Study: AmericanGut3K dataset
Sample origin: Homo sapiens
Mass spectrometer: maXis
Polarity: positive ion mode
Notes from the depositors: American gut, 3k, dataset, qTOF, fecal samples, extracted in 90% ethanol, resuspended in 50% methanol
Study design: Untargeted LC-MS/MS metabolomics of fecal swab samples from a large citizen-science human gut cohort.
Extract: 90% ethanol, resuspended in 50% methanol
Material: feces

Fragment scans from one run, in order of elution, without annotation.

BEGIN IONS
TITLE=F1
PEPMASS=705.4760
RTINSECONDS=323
135.1162 5
201.1630 4
215.1786 6
247.1678 4
339.2699 5
355.2649 12
357.2797 100
358.2816 29
373.2743 7
375.2885 7
END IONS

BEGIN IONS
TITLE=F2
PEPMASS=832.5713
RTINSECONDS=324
299.2588 61
300.2619 8
357.2794 15
358.2861 6
383.3283 8
384.3344 6
401.3384 5
422.2669 8
437.3580 4
440.2786 100
441.2803 18
END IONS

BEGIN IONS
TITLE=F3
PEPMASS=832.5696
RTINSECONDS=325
268.2655 6
299.2589 56
300.2610 8
357.2786 14
379.2283 4
383.3295 14
401.3396 7
422.2732 5
440.2778 100
441.2795 29
442.2815 5
END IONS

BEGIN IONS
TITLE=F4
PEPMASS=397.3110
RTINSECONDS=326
86.0972 6
95.0872 6
105.0669 6
108.0800 6
109.1044 7
119.0884 9
123.1166 11
137.0588 8
145.1004 15
149.1304 12
150.1344 6
159.1168 7
177.1628 5
187.1498 5
199.0386 7
199.1493 10
201.1609 14
213.1619 11
260.9168 8
263.2101 7
265.1931 6
277.1621 7
291.1340 5
293.0265 6
303.2303 5
317.2137 6
321.2622 8
324.0133 7
329.2480 6
348.1666 9
355.2692 10
356.2256 5
357.2766 7
395.2436 7
395.3014 6
397.3084 100
END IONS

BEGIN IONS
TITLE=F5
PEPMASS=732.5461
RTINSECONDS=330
77.0581 11
81.0320 10
89.0583 33
102.0723 12
115.0743 23
117.0899 24
124.0809 17
131.0664 10
133.0826 20
135.1159 15
168.1113 10
175.1388 15
181.1012 10
185.1352 14
192.1598 10
214.0825 11
243.1194 13
243.1553 13
265.1641 16
285.7003 11
321.2547 19
336.1834 10
340.2746 10
358.2831 10
379.7122 10
417.2122 12
440.2770 10
465.3438 12
523.2585 10
537.3395 15
592.3355 10
657.3207 26
658.3051 15
715.5219 24
716.5126 16
732.5544 100
END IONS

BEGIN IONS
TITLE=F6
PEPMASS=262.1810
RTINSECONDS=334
188.1036 6
198.0934 4
201.1184 4
228.1431 5
229.1465 37
230.1471 4
244.1415 6
244.1706 75
245.1708 12
252.1725 3
262.1823 100
END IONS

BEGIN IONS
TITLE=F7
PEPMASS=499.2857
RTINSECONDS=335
88.0386 13
98.9820 6
106.0484 12
155.0105 7
173.0208 8
201.1635 6
313.2742 100
314.2764 17
326.2690 6
393.2401 16
480.2708 8
END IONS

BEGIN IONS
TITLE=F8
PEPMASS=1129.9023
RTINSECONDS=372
195.1382 5
249.1847 5
263.2014 4
323.2735 6
341.2838 12
359.2945 100
360.2981 25
735.5912 6
753.6027 27
754.6071 14
END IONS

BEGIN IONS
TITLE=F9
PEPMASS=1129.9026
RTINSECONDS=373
195.1380 5
323.2731 5
341.2837 11
359.2946 100
360.2979 25
735.5922 10
736.5965 5
753.6032 46
754.6064 23
755.6088 6
END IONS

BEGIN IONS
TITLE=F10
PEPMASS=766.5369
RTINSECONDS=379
85.1022 2
87.0448 3
89.0598 16
90.0646 1
117.0890 1
121.0629 2
127.1459 1
133.0855 22
134.0875 1
135.0851 4
147.0825 2
149.0968 1
164.1115 1
165.0918 3
175.0977 3
177.1125 5
209.1157 1
221.1371 2
247.2056 13
248.2108 3
261.2247 1
291.2307 16
292.2347 5
305.2494 2
317.2488 2
623.3645 1
685.3768 2
749.5042 7
750.5133 5
751.5052 1
752.4541 1
758.4948 1
763.4728 3
764.4568 1
764.5113 2
766.5320 100
END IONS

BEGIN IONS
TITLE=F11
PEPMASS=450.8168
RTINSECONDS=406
85.1019 19
89.0587 100
98.9898 11
117.0892 16
127.1507 13
133.0852 63
141.0168 13
144.0744 11
149.0984 48
151.0972 11
155.0851 10
166.0905 35
175.0961 12
177.1120 44
183.0415 10
183.2173 10
188.1034 49
199.1274 15
210.1159 25
221.1415 41
222.1452 12
265.1636 14
276.1547 13
340.2076 39
351.2015 56
351.7035 22
371.2259 11
430.3117 11
437.2332 19
439.8302 21
442.0314 11
442.3024 67
443.3068 18
450.8115 12
END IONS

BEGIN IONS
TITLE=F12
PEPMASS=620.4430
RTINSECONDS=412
185.9507 3
204.9764 3
227.9280 3
229.9226 3
243.9399 6
245.9367 7
246.9211 4
247.9311 5
248.9170 4
265.9437 4
267.9400 3
269.9381 6
274.9280 3
287.9512 5
289.9428 6
290.9250 4
291.9408 3
292.9239 3
309.9528 3
311.9497 5
329.9590 3
331.9541 9
351.9570 6
371.9597 3
393.9697 10
413.9789 10
415.9725 3
455.9855 6
475.9964 7
477.9915 8
540.0089 25
541.0103 3
558.0143 8
617.3874 3
618.4158 4
620.4447 100
END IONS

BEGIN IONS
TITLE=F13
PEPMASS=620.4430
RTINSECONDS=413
204.9747 6
210.9191 4
212.9184 3
229.9211 4
243.9397 5
245.9354 11
246.9232 5
247.9337 5
248.9153 5
267.9420 6
269.9378 6
287.9459 6
288.9306 4
289.9415 8
290.9300 5
291.9393 4
311.9463 3
329.9584 4
331.9535 15
349.9640 4
351.9615 7
352.9450 4
353.9579 3
373.9682 4
393.9720 10
413.9757 9
415.9747 7
455.9870 10
457.9877 4
475.9908 10
477.9889 15
494.0038 4
540.0051 30
558.0208 11
618.4583 4
620.4415 100
END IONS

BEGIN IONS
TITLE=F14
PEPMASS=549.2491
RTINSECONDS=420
89.0598 14
117.0906 5
133.0847 12
155.1000 3
175.1339 5
177.1126 10
184.0706 9
210.1171 3
217.1978 2
221.1403 3
276.1522 3
377.2149 2
391.1909 3
405.2131 6
406.2122 4
419.2217 6
420.2298 4
421.2374 5
433.2044 7
434.2126 3
447.2172 3
448.2309 2
449.2335 3
461.1977 5
492.2127 2
493.2596 4
521.2588 12
522.2642 5
537.3608 4
537.8602 7
537.8956 3
545.8788 6
546.3317 2
546.3757 4
546.8806 6
549.2495 100
END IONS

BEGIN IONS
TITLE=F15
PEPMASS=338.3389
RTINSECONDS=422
81.0702 8
83.0808 11
109.1027 11
121.1037 9
139.0763 14
161.1331 9
166.9866 6
205.9254 11
219.2157 10
268.2542 6
268.2989 100
269.3003 50
297.1603 6
298.1743 10
310.3277 35
311.3324 9
320.2929 11
322.1864 11
336.3084 48
END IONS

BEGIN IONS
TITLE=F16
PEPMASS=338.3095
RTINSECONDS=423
81.0727 20
97.1009 11
107.0901 12
111.0833 15
128.1087 12
138.0644 12
139.1493 12
149.1339 14
165.1282 11
211.1235 14
243.2125 13
265.2231 10
268.2985 100
268.8853 8
269.3073 36
279.1909 9
280.3111 22
311.3203 11
322.1774 14
336.2401 14
336.2657 26
336.3055 94
END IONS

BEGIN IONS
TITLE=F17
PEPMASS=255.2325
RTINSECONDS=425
81.0683 43
83.0879 58
87.0461 26
111.0797 26
111.1110 24
116.1063 26
127.1068 25
135.1158 22
149.1349 29
151.1579 26
163.1156 28
164.1563 20
169.1609 20
172.1741 25
181.1552 42
195.1817 25
199.1761 22
219.1285 23
219.2105 100
220.1905 43
237.1266 17
237.2190 94
238.1569 42
239.1504 66
END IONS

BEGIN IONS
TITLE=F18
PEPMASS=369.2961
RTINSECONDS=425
95.0881 7
132.0977 5
147.1167 4
161.1172 5
161.1395 11
168.1369 9
179.1765 7
189.1663 6
194.0863 6
218.1873 7
230.9749 6
232.1421 7
281.1751 5
314.2724 5
367.2778 6
369.3014 100
END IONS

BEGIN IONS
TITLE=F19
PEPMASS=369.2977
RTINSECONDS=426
83.0852 3
121.0629 2
121.0925 5
133.0915 3
135.1131 3
145.1030 3
149.0120 2
159.1183 3
179.1798 2
191.1450 3
211.1445 2
225.2309 3
243.2091 5
289.2968 2
307.1619 4
309.2706 3
317.2498 3
324.2680 2
347.9863 2
351.2962 2
352.3212 2
353.2455 2
367.3504 2
367.3676 3
369.2982 100
END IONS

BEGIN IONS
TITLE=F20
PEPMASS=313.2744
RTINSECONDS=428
81.0720 6
85.1013 6
95.0858 13
113.1102 7
123.0800 7
147.1168 6
178.0779 5
185.1369 9
231.2111 6
268.3033 7
270.3161 13
271.3115 9
294.1879 7
311.3013 6
313.2773 100
END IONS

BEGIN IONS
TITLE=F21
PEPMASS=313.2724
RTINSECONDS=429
81.0696 40
83.0839 98
85.1021 100
89.0587 62
95.0864 91
104.0419 45
111.0284 40
121.0950 50
125.1303 60
137.1332 29
185.0691 34
219.2102 38
221.2229 47
237.1596 36
244.0657 55
257.2419 34
266.1866 60
271.1596 59
296.2847 34
297.2749 55
298.3030 50
END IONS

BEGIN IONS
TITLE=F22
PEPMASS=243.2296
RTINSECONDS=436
75.0086 8
79.0527 8
85.1021 8
89.0576 8
97.0680 9
103.0750 19
137.1219 5
167.1459 5
172.1201 9
178.1594 6
211.8693 11
223.2082 10
243.2314 100
END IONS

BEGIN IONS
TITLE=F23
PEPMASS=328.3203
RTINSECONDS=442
81.0711 15
85.1009 14
93.0502 7
95.0858 13
133.0847 10
145.1019 6
170.0939 9
213.0533 7
245.2164 7
257.9705 8
282.3199 20
286.3198 6
291.2601 6
299.9795 9
300.6921 5
310.3107 15
311.2877 19
326.3901 13
328.3246 100
END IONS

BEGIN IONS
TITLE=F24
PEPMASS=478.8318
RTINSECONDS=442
85.0668 12
87.0448 18
89.0598 36
131.0767 14
133.0869 31
134.0875 10
135.1213 11
177.1093 18
181.0857 10
184.0711 13
188.0853 10
188.1077 17
198.1201 11
199.1362 15
205.1181 10
210.1214 12
221.1435 20
243.1536 12
251.1957 10
254.1461 16
283.2649 100
284.2405 14
284.2670 26
294.2025 12
303.1637 10
329.3089 10
334.1837 10
362.7280 10
373.2199 11
384.2644 14
402.3387 11
402.8005 11
443.2864 10
456.8325 12
470.3152 10
END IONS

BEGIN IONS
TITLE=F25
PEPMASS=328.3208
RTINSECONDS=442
83.0891 8
95.0855 10
127.1015 9
129.0696 8
133.1038 9
146.0975 7
156.1395 8
213.1733 6
255.2125 8
266.2446 6
268.2682 6
280.2957 5
286.3127 6
287.3180 6
310.3063 6
326.2814 9
326.3722 7
328.3229 100
END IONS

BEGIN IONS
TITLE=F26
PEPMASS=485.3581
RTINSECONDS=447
84.0804 5
85.0229 4
85.1009 4
89.0580 7
95.0870 4
121.0654 5
127.1505 6
128.1400 4
133.0856 9
147.0618 5
155.1014 8
177.1174 10
179.1065 4
202.1069 6
211.1224 5
219.0737 5
221.1343 5
243.1918 8
257.2450 5
313.2778 6
314.2795 5
336.3253 7
337.3251 5
343.2607 4
404.3401 4
411.3589 5
415.2787 4
437.2488 9
449.2825 6
459.2779 4
468.3947 4
476.3524 5
478.3313 4
479.3281 5
483.3825 6
485.3603 100
END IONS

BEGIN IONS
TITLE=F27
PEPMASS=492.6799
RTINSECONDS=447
87.0440 32
95.0846 43
102.0686 46
123.1198 43
133.0831 100
141.1630 30
146.0996 31
147.1155 39
155.0976 34
161.1234 30
177.1083 66
177.1566 31
178.1629 36
199.1279 93
216.1801 37
220.2144 43
223.1477 36
233.2233 32
236.1348 54
239.1569 45
243.1563 51
268.1245 37
274.2242 31
283.2609 56
309.2812 70
357.2545 31
377.2010 31
393.2019 32
412.3309 33
416.2615 38
432.9394 46
438.3459 30
457.3623 37
472.3785 31
489.3169 37
490.3754 37
END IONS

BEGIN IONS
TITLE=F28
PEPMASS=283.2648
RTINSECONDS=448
97.0988 6
126.0926 7
139.1102 7
149.0253 7
157.1213 7
213.8915 7
214.0690 7
214.2480 7
236.2108 9
242.2424 11
242.2695 8
252.1241 8
256.2689 5
260.7233 8
283.2635 100
END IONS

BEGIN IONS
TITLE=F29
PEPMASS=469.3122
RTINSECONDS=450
89.0616 5
97.1073 6
123.0820 7
123.1126 4
126.0247 7
133.0876 6
136.1217 6
147.1156 5
151.0986 6
159.1171 4
167.1397 4
181.1090 4
187.0395 5
188.0801 3
193.1935 3
215.1777 5
231.1689 6
241.1903 4
252.1446 4
257.2311 4
294.3131 3
302.1910 4
305.2870 4
309.2682 5
326.7997 6
327.2767 4
357.2552 4
360.1913 4
418.3068 3
449.3795 8
450.3859 12
466.3896 6
466.4839 5
466.5341 60
467.5379 30
469.3166 100
END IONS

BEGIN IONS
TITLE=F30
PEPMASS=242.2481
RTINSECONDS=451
84.0806 67
97.1033 85
99.1154 95
109.0962 74
155.1461 95
226.2219 100
END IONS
